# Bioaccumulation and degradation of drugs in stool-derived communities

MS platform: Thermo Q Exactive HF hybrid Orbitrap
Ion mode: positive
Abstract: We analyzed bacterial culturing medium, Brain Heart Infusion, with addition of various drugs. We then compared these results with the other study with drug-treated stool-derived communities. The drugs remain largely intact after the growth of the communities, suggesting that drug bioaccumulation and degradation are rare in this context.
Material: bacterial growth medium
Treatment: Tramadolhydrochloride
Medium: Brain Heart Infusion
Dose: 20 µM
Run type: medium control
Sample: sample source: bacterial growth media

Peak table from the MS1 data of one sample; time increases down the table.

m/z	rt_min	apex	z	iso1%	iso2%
289.0770	2.56	6.6e5	-	-	-
173.0921	2.56	6.3e5	-	-	-
197.0534	2.56	6.1e5	-	-	-
374.2288	2.56	5.8e5	-	-	-
328.1504	2.56	5.8e5	-	-	-
324.0593	2.56	5.0e5	-	-	-
348.1591	2.56	4.4e5	-	-	-
116.4219	2.56	4.1e5	-	-	-
429.1979	2.56	4.1e5	-	-	-
69.0340	2.57	4.4e6	-	-	-
354.0772	2.57	3.5e6	-	-	-
101.0600	2.57	2.7e6	-	-	-
100.0760	2.57	2.7e6	-	-	-
433.2422	2.57	2.5e6	-	-	-
530.2333	2.57	2.4e6	1	25	-
205.0683	2.57	2.4e6	-	-	-
626.2796	2.57	1.8e6	1	50	-
628.3299	2.57	1.7e6	-	-	-
571.2719	2.57	1.6e6	-	-	-
501.2191	2.57	1.5e6	-	-	-
514.2873	2.57	1.5e6	-	-	-
316.1868	2.57	1.4e6	-	-	-
84.0812	2.57	1.4e6	-	-	-
126.0220	2.57	1.2e6	-	-	-
209.0921	2.57	1.1e6	-	-	-
518.2459	2.57	9.1e5	-	-	-
318.1482	2.57	8.2e5	-	-	-
186.0873	2.57	7.9e5	-	-	-
593.2540	2.57	7.9e5	-	-	-
358.1974	2.57	7.7e5	-	-	-
231.0976	2.57	7.6e5	-	-	-
431.1883	2.57	7.1e5	-	-	-
105.0679	2.57	7.0e5	-	-	-
418.1457	2.57	6.6e5	-	-	-
80.0499	2.57	6.2e5	-	-	-
590.2131	2.57	5.6e5	-	-	-
344.1451	2.57	5.6e5	-	-	-
393.2107	2.57	5.1e5	-	-	-
467.1750	2.57	5.1e5	-	-	-
546.2594	2.57	4.4e5	-	-	-
